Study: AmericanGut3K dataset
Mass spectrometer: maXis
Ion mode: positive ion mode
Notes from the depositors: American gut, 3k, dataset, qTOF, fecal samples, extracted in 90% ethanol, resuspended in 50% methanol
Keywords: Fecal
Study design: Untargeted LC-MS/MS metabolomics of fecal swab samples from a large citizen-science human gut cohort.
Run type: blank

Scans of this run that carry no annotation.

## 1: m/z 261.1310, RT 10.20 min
164.1456 <58>; 172.1092 <24>; 190.1587 <33>; 202.1469 <35>; 205.1194 <41>; 220.8482 <24>; 261.1307 <999>

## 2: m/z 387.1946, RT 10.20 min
90.9755 <43>; 197.1157 <36>; 202.1104 <59>; 216.9167 <68>; 217.0801 <33>; 249.0700 <37>; 283.1507 <97>; 295.1760 <43>; 296.1887 <36>; 317.2106 <36>; 318.9576 <40>; 318.9954 <43>; 329.7279 <44>; 341.1870 <48>; 342.1806 <52>; 385.1480 <44>; 385.2561 <494>; 387.2002 <999>

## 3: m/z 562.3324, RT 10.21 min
90.9765 <123>; 141.0757 <142>; 158.9648 <154>; 281.3024 <95>; 286.9883 <95>; 310.3118 <315>; 311.2743 <95>; 457.2851 <154>; 515.3148 <296>; 516.3254 <151>; 558.8035 <132>; 559.3851 <999>; 559.5173 <914>; 559.8716 <107>; 560.3155 <214>; 560.3826 <942>; 560.5164 <533>; 562.3276 <722>

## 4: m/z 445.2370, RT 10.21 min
80.9470 <42>; 124.1100 <32>; 158.9603 <32>; 166.0922 <32>; 189.1679 <32>; 223.0918 <29>; 247.1582 <37>; 249.0382 <35>; 319.1663 <39>; 341.2044 <49>; 376.9969 <31>; 387.4031 <62>; 399.2291 <123>; 400.2431 <93>; 443.0571 <30>; 443.2906 <110>; 443.3338 <103>; 445.2415 <999>

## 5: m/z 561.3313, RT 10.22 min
95.0885 <38>; 118.0934 <43>; 137.1365 <44>; 158.9711 <58>; 226.9529 <82>; 244.9980 <40>; 282.2772 <66>; 299.1478 <51>; 320.2565 <43>; 363.2442 <47>; 390.9699 <70>; 457.2731 <54>; 474.2823 <41>; 515.3093 <177>; 542.8325 <43>; 559.3864 <528>; 559.5188 <667>; 561.3232 <999>

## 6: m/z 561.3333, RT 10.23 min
90.9765 <86>; 139.0735 <49>; 158.9646 <48>; 207.9499 <47>; 271.0725 <51>; 282.2818 <97>; 310.3122 <59>; 326.9032 <48>; 390.9644 <62>; 437.2000 <65>; 515.3099 <58>; 516.3234 <82>; 539.8020 <59>; 557.2527 <48>; 559.3091 <64>; 559.3817 <999>; 559.4460 <76>; 559.5222 <513>

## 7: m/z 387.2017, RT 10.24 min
80.9491 <40>; 90.9763 <27>; 216.8880 <36>; 283.1462 <43>; 293.0598 <36>; 304.9667 <29>; 311.1493 <30>; 315.0955 <36>; 319.0013 <32>; 320.0008 <32>; 321.2455 <38>; 339.2504 <42>; 339.3450 <42>; 341.1909 <156>; 342.2006 <40>; 343.9663 <27>; 385.2563 <266>; 387.1985 <999>

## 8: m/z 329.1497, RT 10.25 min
89.0469 <333>; 90.9772 <999>; 158.9652 <320>; 222.8694 <295>; 225.1396 <474>; 263.9374 <243>; 283.1363 <218>; 283.1516 <282>; 284.1559 <538>; 312.3265 <627>; 327.1500 <602>; 327.2064 <500>

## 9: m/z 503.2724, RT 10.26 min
81.0699 <431>; 148.0019 <551>; 158.9692 <689>; 162.9990 <603>; 183.8030 <448>; 313.2740 <517>; 337.1671 <706>; 365.1628 <517>; 381.1837 <448>; 399.2156 <465>; 414.9024 <706>; 437.1800 <585>; 438.1944 <551>; 457.2646 <999>; 458.2944 <585>; 464.3004 <672>; 485.3634 <620>; 501.3353 <861>

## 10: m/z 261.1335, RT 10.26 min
90.9728 <40>; 96.9532 <61>; 109.1045 <42>; 191.8937 <25>; 203.0624 <22>; 204.0217 <24>; 217.1226 <28>; 231.0253 <26>; 238.8787 <35>; 259.1114 <37>; 261.1316 <999>

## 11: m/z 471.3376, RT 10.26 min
80.9458 <577>; 102.0541 <511>; 151.0764 <644>; 184.9848 <710>; 235.0996 <777>; 305.1712 <466>; 386.9679 <710>; 427.2856 <377>; 468.2808 <666>; 468.9864 <355>; 469.3115 <999>; 469.3745 <488>

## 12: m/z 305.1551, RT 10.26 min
138.9017 <50>; 236.9856 <50>; 280.8936 <50>; 303.1407 <110>; 303.3117 <50>; 305.1576 <999>

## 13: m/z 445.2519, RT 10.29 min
172.0723 <187>; 175.0401 <192>; 190.9052 <192>; 226.1723 <110>; 262.1434 <132>; 277.0654 <104>; 292.2178 <110>; 356.2970 <132>; 378.0973 <126>; 384.9648 <165>; 399.2420 <566>; 400.2257 <132>; 417.2486 <132>; 442.4546 <110>; 443.2620 <373>; 443.2979 <993>; 443.3351 <999>; 443.4486 <99>

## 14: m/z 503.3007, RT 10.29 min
135.0026 <448>; 158.9670 <280>; 230.9645 <271>; 269.1297 <215>; 300.8549 <252>; 333.0436 <252>; 337.3249 <215>; 353.0911 <252>; 353.2234 <196>; 377.2318 <290>; 430.1992 <308>; 435.9872 <205>; 437.2090 <374>; 438.2013 <205>; 457.2859 <859>; 484.4209 <252>; 500.2558 <243>; 501.3415 <999>

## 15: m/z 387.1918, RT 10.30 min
82.9430 <66>; 206.8992 <56>; 216.8949 <89>; 218.9208 <73>; 254.9836 <58>; 304.9771 <71>; 319.0022 <66>; 332.2305 <56>; 340.9728 <58>; 341.2015 <147>; 341.9217 <56>; 355.0767 <91>; 371.2254 <76>; 383.6781 <58>; 385.1429 <66>; 385.1729 <61>; 385.2566 <999>; 385.2957 <314>

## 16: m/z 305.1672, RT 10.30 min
80.9457 <999>; 280.8974 <462>; 303.1143 <851>; 303.1446 <944>; 303.2771 <500>

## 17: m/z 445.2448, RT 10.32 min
80.9503 <42>; 276.0438 <27>; 295.0400 <39>; 295.1844 <31>; 354.2388 <27>; 376.9371 <34>; 377.9626 <29>; 378.2787 <25>; 399.2356 <166>; 400.2331 <35>; 402.9305 <35>; 405.2768 <38>; 426.0009 <31>; 443.2563 <118>; 443.3229 <173>; 445.2409 <999>

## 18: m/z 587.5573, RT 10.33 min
117.0530 <57>; 135.0020 <52>; 138.9939 <51>; 202.1190 <59>; 239.9443 <52>; 248.8561 <52>; 278.8194 <70>; 415.1995 <47>; 484.9836 <52>; 531.2226 <47>; 549.3282 <54>; 558.0113 <69>; 584.3908 <77>; 584.5205 <70>; 585.4919 <49>; 585.5476 <57>; 585.9206 <131>; 587.5520 <999>

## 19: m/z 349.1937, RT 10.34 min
80.9483 <550>; 126.0497 <489>; 170.9611 <428>; 182.9458 <795>; 191.1082 <877>; 211.1307 <591>; 225.1198 <999>; 243.0158 <449>; 243.7440 <510>; 280.9574 <489>; 290.2133 <632>; 290.9384 <550>; 294.2419 <612>; 302.1120 <795>; 309.0830 <550>; 319.9724 <550>; 347.0011 <449>; 347.0367 <673>

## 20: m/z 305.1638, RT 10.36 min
113.0593 <211>; 169.0034 <174>; 193.0325 <293>; 243.1317 <238>; 303.1463 <999>; 303.3077 <275>

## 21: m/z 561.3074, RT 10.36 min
115.0763 <40>; 222.9921 <64>; 226.9613 <100>; 241.1155 <47>; 255.9912 <47>; 282.2792 <144>; 310.3094 <91>; 354.9759 <44>; 367.9862 <68>; 411.2672 <57>; 458.2827 <73>; 503.2870 <53>; 514.3746 <44>; 515.3138 <170>; 517.3166 <51>; 559.3776 <650>; 559.4642 <159>; 559.5131 <999>

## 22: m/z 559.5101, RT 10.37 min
87.0446 <265>; 158.9638 <156>; 162.9074 <65>; 203.1297 <97>; 204.1301 <99>; 217.0873 <78>; 298.9767 <61>; 394.1553 <82>; 423.2797 <97>; 457.2803 <72>; 458.2769 <61>; 514.9898 <67>; 515.2920 <143>; 516.3277 <63>; 517.3203 <74>; 556.3611 <78>; 557.3817 <80>; 559.5160 <999>

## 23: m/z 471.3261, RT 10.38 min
89.0594 <42>; 90.9780 <82>; 96.9127 <38>; 224.0906 <32>; 233.0169 <53>; 269.0353 <45>; 278.9533 <29>; 303.0843 <38>; 304.9737 <38>; 336.9858 <32>; 388.1352 <26>; 403.0045 <34>; 403.9624 <44>; 456.5180 <54>; 468.3605 <37>; 469.3128 <61>; 469.6930 <45>; 471.3309 <999>

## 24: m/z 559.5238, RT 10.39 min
87.0438 <60>; 99.0805 <34>; 148.9142 <33>; 158.1280 <48>; 195.9318 <35>; 201.1229 <33>; 222.9830 <44>; 372.2291 <49>; 394.9027 <31>; 473.2696 <33>; 492.8106 <47>; 494.9315 <30>; 515.3204 <35>; 518.9709 <38>; 519.2202 <33>; 556.3669 <78>; 557.3600 <78>; 559.5155 <999>

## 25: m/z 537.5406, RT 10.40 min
158.9749 <50>; 185.1513 <41>; 281.2485 <53>; 281.2917 <100>; 281.3527 <44>; 282.2804 <999>; 283.2781 <278>; 299.3128 <186>; 300.3016 <85>; 369.9494 <53>; 414.9976 <54>; 417.2944 <47>; 453.7880 <83>; 459.0164 <42>; 478.9878 <53>; 498.2903 <63>; 503.2785 <59>; 535.3303 <62>

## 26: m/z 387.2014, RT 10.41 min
82.9421 <25>; 182.7782 <31>; 200.9559 <35>; 216.9211 <34>; 218.9265 <53>; 226.9507 <23>; 253.0292 <35>; 317.2107 <42>; 341.1931 <109>; 342.2021 <44>; 366.9505 <30>; 368.9695 <26>; 371.2277 <36>; 384.2847 <35>; 385.2505 <149>; 385.2973 <140>; 385.3378 <42>; 387.2001 <999>

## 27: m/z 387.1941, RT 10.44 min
107.9665 <28>; 131.0953 <38>; 161.0556 <50>; 188.9790 <30>; 218.9204 <33>; 219.0078 <31>; 261.0433 <33>; 261.0642 <48>; 277.0123 <31>; 285.8062 <32>; 294.1385 <32>; 339.3208 <25>; 341.1960 <40>; 342.1966 <40>; 347.2113 <30>; 350.3688 <33>; 385.2576 <267>; 387.1986 <999>

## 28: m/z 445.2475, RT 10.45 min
90.9764 <190>; 158.9540 <222>; 177.0361 <174>; 225.0409 <143>; 242.1086 <222>; 311.1559 <143>; 311.1909 <174>; 312.0385 <238>; 314.9917 <135>; 327.8766 <246>; 341.1910 <579>; 379.1325 <317>; 397.2230 <190>; 399.2277 <714>; 400.2479 <182>; 431.0643 <174>; 443.2925 <531>; 443.3345 <999>

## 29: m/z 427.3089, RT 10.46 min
85.0550 <50>; 90.9759 <72>; 125.0895 <41>; 133.0732 <36>; 133.1566 <44>; 173.1322 <42>; 197.2252 <49>; 231.0645 <54>; 265.9521 <42>; 291.9655 <46>; 297.1455 <46>; 298.9706 <39>; 355.4324 <90>; 369.1990 <36>; 386.9803 <39>; 425.2881 <86>; 425.3370 <63>; 427.3030 <999>

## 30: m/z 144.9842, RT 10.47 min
121.9663 <999>; 122.0310 <31>; 123.9665 <41>; 131.9604 <352>; 144.9817 <292>

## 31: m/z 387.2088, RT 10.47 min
90.9772 <138>; 133.9845 <135>; 283.1540 <67>; 283.8703 <142>; 284.1554 <74>; 317.0008 <145>; 338.3357 <131>; 341.1855 <241>; 343.0776 <96>; 347.0421 <120>; 347.0726 <124>; 371.2297 <60>; 371.3104 <78>; 384.6800 <74>; 385.2119 <142>; 385.2566 <999>; 385.3480 <71>

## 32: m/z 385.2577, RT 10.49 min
107.0841 <95>; 135.1180 <113>; 216.9259 <74>; 217.0883 <84>; 220.9563 <84>; 247.0907 <106>; 249.0822 <158>; 261.1080 <84>; 283.1473 <77>; 298.2063 <60>; 338.3437 <84>; 339.2604 <77>; 341.1849 <84>; 383.2761 <693>; 383.3210 <123>; 385.2552 <999>

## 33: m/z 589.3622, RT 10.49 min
115.0555 <97>; 206.1396 <103>; 236.1644 <97>; 284.9771 <81>; 289.9314 <87>; 309.3250 <100>; 310.3119 <164>; 312.3209 <81>; 325.3329 <93>; 411.2650 <93>; 446.3579 <84>; 546.9543 <103>; 571.5330 <106>; 586.4061 <184>; 586.5310 <113>; 587.4468 <129>; 587.5436 <999>; 589.3573 <322>

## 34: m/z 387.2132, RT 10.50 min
80.9463 <227>; 124.0405 <100>; 158.9641 <132>; 161.1118 <118>; 177.1037 <136>; 181.9395 <114>; 269.2242 <114>; 283.1532 <204>; 295.1951 <191>; 299.1392 <132>; 300.1321 <118>; 304.9662 <109>; 318.0804 <195>; 341.1960 <518>; 357.1781 <123>; 372.2193 <150>; 385.1718 <104>; 385.2497 <999>

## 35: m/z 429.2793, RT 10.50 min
80.9476 <53>; 90.9722 <51>; 136.9745 <61>; 156.9912 <45>; 203.8791 <49>; 226.9538 <388>; 229.0914 <41>; 240.9736 <63>; 258.8837 <37>; 258.9499 <69>; 267.1550 <51>; 358.9523 <57>; 358.9882 <41>; 363.0125 <39>; 387.9846 <39>; 415.2423 <43>; 427.3050 <999>; 429.2810 <600>
